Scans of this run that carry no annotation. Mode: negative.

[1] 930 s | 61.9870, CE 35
<peaks>
(60.9920,0.005)
(61.9872,1.000)
(61.9952,0.329)
</peaks>

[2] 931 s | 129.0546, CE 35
<peaks>
(57.0333,0.198)
(64.0851,0.219)
(65.8968,0.219)
(74.9926,0.801)
(84.0897,0.195)
(85.0284,1.000)
(93.0614,0.218)
(106.0045,0.219)
</peaks>

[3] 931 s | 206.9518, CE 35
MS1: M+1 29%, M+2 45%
<peaks>
(74.9927,0.006)
(132.9833,0.064)
(188.9410,0.006)
(206.9520,1.000)
</peaks>

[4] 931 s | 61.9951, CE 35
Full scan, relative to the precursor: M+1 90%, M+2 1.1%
<peaks>
(60.9919,0.007)
(61.9872,1.000)
(61.9952,0.345)
</peaks>

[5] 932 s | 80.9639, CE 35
<peaks>
(57.9827,0.006)
(64.0181,0.028)
(65.0133,0.098)
(77.9121,0.006)
(78.0520,0.007)
(78.9580,0.010)
(80.9640,1.000)
</peaks>

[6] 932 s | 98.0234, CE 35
<peaks>
(65.9285,0.022)
(69.9981,0.022)
(70.0286,0.041)
(92.0192,0.024)
(93.0302,0.023)
(98.0236,1.000)
</peaks>

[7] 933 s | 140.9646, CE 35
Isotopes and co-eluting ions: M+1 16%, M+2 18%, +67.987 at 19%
<peaks>
(63.9612,0.038)
(74.9926,1.000)
(75.9934,0.014)
(115.0242,0.014)
(140.9648,0.025)
</peaks>

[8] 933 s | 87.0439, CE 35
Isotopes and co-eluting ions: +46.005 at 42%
<peaks>
(50.0132,0.031)
(68.9455,0.037)
(87.0440,1.000)
</peaks>

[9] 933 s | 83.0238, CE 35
<peaks>
(56.0004,0.007)
(65.0134,0.018)
(76.9655,0.005)
(83.0239,1.000)
</peaks>

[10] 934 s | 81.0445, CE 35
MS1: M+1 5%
<peaks>
(64.0181,0.038)
(65.0133,0.178)
(69.0433,0.011)
(78.9578,0.013)
(81.0446,1.000)
</peaks>

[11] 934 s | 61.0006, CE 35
<peaks>
(60.9919,1.000)
</peaks>

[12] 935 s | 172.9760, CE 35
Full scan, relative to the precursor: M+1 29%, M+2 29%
<peaks>
(65.0133,0.022)
(67.0290,0.013)
(74.9926,0.452)
(81.0446,0.014)
(85.0283,0.241)
(90.9702,0.139)
(91.0290,0.031)
(105.0447,0.018)
(106.0400,0.022)
(111.0077,0.076)
(119.0238,0.021)
(129.0182,0.042)
(130.0399,0.023)
(131.0352,0.014)
(132.0558,0.068)
(132.9834,1.000)
(133.9842,0.034)
(146.0351,0.048)
(146.0715,0.018)
(154.9465,0.113)
(154.9588,0.095)
(172.9762,0.859)
</peaks>

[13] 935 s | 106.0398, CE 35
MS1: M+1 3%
<peaks>
(59.9954,0.011)
(64.0181,0.120)
(65.0133,0.150)
(81.8848,0.007)
(87.9240,0.007)
(106.0399,1.000)
</peaks>

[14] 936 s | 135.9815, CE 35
<peaks>
(63.9615,0.035)
(65.0134,0.033)
(67.0290,0.072)
(75.9935,0.048)
(76.9901,0.081)
(77.9958,0.046)
(95.0240,0.046)
(96.0317,0.089)
(107.0382,0.039)
(108.0555,0.058)
(108.9345,0.037)
(109.0394,0.038)
(118.0401,0.091)
(123.8830,0.031)
(133.9840,0.068)
(135.9818,1.000)
</peaks>

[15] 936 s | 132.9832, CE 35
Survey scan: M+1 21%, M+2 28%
<peaks>
(65.0134,0.006)
(74.9926,0.085)
(93.0002,0.015)
(132.9833,1.000)
</peaks>

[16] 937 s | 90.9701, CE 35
<peaks>
(50.0024,0.019)
(59.9663,0.007)
(65.9470,0.006)
(74.8940,0.008)
(74.9896,0.098)
(90.9702,1.000)
</peaks>

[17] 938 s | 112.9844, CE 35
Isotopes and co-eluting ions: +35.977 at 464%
<peaks>
(68.9946,1.000)
(109.9640,0.015)
(112.9845,0.050)
</peaks>

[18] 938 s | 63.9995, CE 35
<peaks>
(63.9612,0.051)
(63.9914,1.000)
(63.9995,0.369)
</peaks>

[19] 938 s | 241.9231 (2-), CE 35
<peaks>
(54.1404,0.134)
(71.6078,0.145)
(74.7554,0.132)
(74.9926,0.900)
(91.2256,0.130)
(124.3847,0.127)
(159.9250,0.148)
(195.4791,0.131)
(206.9385,0.143)
(215.9432,0.375)
(216.4438,0.273)
(216.8196,0.585)
(216.8323,0.258)
(228.9332,1.000)
(228.9442,0.221)
(229.4340,0.513)
(229.4452,0.211)
(241.9231,0.885)
(250.9404,0.200)
(262.8219,0.129)
(298.4276,0.127)
(302.0173,0.170)
</peaks>

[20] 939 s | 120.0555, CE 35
<peaks>
(61.0499,0.016)
(61.9871,0.032)
(64.0490,0.016)
(65.0133,0.048)
(79.0289,0.050)
(94.9918,0.029)
(120.0556,1.000)
</peaks>

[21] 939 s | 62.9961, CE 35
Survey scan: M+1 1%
<peaks>
(60.9920,0.007)
(62.9961,1.000)
</peaks>

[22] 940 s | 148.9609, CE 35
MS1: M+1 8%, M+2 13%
<peaks>
(65.0133,0.006)
(74.9926,0.587)
(75.9934,0.013)
(76.9968,0.006)
(90.9324,0.007)
(90.9701,0.010)
(106.0399,0.013)
(148.9610,1.000)
</peaks>

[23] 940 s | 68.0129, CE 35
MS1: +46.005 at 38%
<peaks>
(50.0024,0.356)
(65.9973,0.036)
(68.0130,1.000)
</peaks>

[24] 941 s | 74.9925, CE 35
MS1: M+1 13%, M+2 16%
<peaks>
(74.9926,1.000)
</peaks>

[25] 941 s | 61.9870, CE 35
<peaks>
(60.9919,0.006)
(61.9872,1.000)
(61.9952,0.336)
</peaks>

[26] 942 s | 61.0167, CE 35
<peaks>
(60.9919,1.000)
</peaks>

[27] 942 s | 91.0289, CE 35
<peaks>
(50.0024,0.184)
(59.9661,0.076)
(74.9896,1.000)
(91.0290,0.885)
</peaks>

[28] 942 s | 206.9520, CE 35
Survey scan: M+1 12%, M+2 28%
<peaks>
(74.9926,0.010)
(132.9833,0.078)
(188.9409,0.007)
(206.9520,1.000)
</peaks>

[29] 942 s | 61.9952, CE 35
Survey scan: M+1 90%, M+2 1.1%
<peaks>
(60.9919,0.005)
(61.9872,1.000)
(61.9952,0.341)
</peaks>

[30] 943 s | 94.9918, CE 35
<peaks>
(76.9688,1.000)
(94.9918,0.113)
</peaks>

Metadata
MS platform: Q Exactive
Preparation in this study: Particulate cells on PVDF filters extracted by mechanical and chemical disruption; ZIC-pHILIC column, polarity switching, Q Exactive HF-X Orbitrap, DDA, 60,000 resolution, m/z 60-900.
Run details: material: standard mix of compounds in water; method: HILIC negative mode DDA; run type: standard; chromatography: HILIC; SeQuant ZIC- pHILIC (150 x 2.1mm,5um); sample source: Standards
Project: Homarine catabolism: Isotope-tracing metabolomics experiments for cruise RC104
